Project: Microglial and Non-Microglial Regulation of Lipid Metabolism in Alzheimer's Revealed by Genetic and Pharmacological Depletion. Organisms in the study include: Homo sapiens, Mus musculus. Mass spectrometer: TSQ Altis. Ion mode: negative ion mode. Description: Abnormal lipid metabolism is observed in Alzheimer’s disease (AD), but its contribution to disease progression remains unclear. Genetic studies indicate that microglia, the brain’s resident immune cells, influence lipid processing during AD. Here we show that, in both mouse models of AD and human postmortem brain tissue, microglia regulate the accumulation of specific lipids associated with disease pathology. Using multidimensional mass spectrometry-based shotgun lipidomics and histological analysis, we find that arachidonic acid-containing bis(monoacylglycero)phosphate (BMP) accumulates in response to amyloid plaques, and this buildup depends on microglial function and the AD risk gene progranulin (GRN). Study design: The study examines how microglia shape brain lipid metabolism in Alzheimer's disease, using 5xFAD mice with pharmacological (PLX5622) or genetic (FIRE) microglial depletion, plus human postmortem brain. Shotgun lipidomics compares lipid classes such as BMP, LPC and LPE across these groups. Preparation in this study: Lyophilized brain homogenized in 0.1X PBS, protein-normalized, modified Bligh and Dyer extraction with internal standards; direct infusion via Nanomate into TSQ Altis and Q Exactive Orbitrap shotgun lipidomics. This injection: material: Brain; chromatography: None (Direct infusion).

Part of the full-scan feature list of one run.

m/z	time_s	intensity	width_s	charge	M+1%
904.5	30	6.0e4	14	-	-
621.4	30	5.8e4	21	-	-
997.4	30	5.3e4	29	-	-
640.6	31	9.1e4	29	-	-
878.8	31	8.8e4	3	-	-
691.1	31	8.7e4	10	-	-
874.0	31	8.5e4	11	-	-
692.6	31	8.1e4	15	-	-
905.4	31	8.1e4	13	-	-
827.5	31	8.0e4	17	-	-
969.4	31	7.1e4	7	-	-
829.8	31	6.8e4	7	-	-
972.8	31	6.6e4	36	-	-
985.7	31	5.1e4	3	-	-
700.5	32	1.3e5	17	-	-
825.8	32	1.2e5	6	-	-
673.6	32	9.7e4	10	-	-
831.8	32	9.6e4	4	-	-
803.7	32	9.2e4	22	-	-
732.1	32	8.9e4	21	-	-
866.1	32	8.9e4	12	-	-
848.1	32	8.3e4	10	-	-
850.8	32	8.0e4	9	-	-
655.1	32	7.5e4	14	-	-
856.2	32	7.1e4	22	-	-
735.0	32	6.9e4	17	-	-
935.8	32	5.2e4	20	-	-
739.0	33	1.0e5	14	-	-
741.6	33	1.0e5	20	-	-
745.2	33	9.2e4	8	-	-
696.0	33	9.1e4	4	-	-
620.9	33	8.9e4	11	-	-
631.9	33	7.2e4	12	-	-
801.7	33	7.0e4	31	-	-
984.1	33	6.9e4	16	-	-
959.2	33	6.2e4	6	-	-
948.5	33	5.4e4	8	-	-
905.9	33	5.3e4	15	-	-
647.6	33	4.3e4	7	-	-
833.1	34	1.2e5	12	-	-
814.5	34	1.1e5	17	-	-
949.1	34	1.0e5	3	-	-
782.6	34	9.5e4	11	-	-
759.4	34	8.7e4	7	-	-
771.8	34	8.4e4	12	-	-
690.2	34	7.8e4	9	-	-
899.2	34	7.6e4	10	-	-
898.0	34	7.5e4	8	-	-
610.4	34	6.4e4	13	-	-
640.3	34	6.3e4	6	-	-
892.2	34	1.1e5	10	-	-
848.6	34	1.1e5	7	-	-
722.0	34	9.5e4	7	-	-
862.4	34	9.4e4	6	1	87
909.0	34	9.0e4	10	-	-
628.7	34	8.1e4	18	-	-
675.9	34	7.7e4	31	-	-
669.8	34	7.3e4	18	-	-
996.9	34	7.0e4	3	-	-
827.9	34	6.7e4	23	-	-
618.2	34	6.7e4	22	-	-
995.0	34	6.5e4	23	-	-
931.9	34	6.3e4	31	-	-
613.1	34	6.2e4	4	-	-
706.6	34	6.2e4	9	-	-
890.0	34	6.1e4	10	-	-
990.4	34	6.0e4	6	-	-
805.9	34	5.6e4	4	-	-
885.5	35	2.1e5	39	-	-
702.9	35	8.2e4	11	-	-
961.2	35	8.2e4	12	-	-
619.5	35	7.2e4	9	-	-
973.6	35	6.9e4	9	-	-
958.4	35	6.8e4	9	-	-
979.0	35	6.7e4	6	-	-
661.8	35	6.6e4	14	-	-
933.4	35	6.3e4	15	-	-
998.6	35	5.9e4	12	-	-
855.8	35	5.6e4	7	-	-
659.5	36	1.4e5	34	-	-
765.8	36	1.1e5	6	-	-
703.6	36	9.4e4	14	-	-
620.6	36	9.2e4	15	-	-
925.6	36	8.9e4	37	-	-
847.0	36	8.8e4	17	-	-
785.4	36	8.7e4	12	-	-
940.4	36	8.4e4	10	1	81
884.2	36	7.9e4	12	-	-
960.7	36	7.8e4	22	-	-
906.5	36	7.0e4	5	1	89
868.0	36	6.8e4	19	-	-
844.0	36	6.7e4	8	-	-
985.2	36	6.6e4	6	-	-
651.6	36	6.1e4	24	-	-
932.4	36	5.9e4	15	-	-
888.3	36	5.9e4	7	-	-
939.5	36	5.8e4	18	-	-
744.1	37	1.2e5	6	-	-
839.4	37	1.0e5	31	-	-
783.9	37	1.0e5	9	-	-
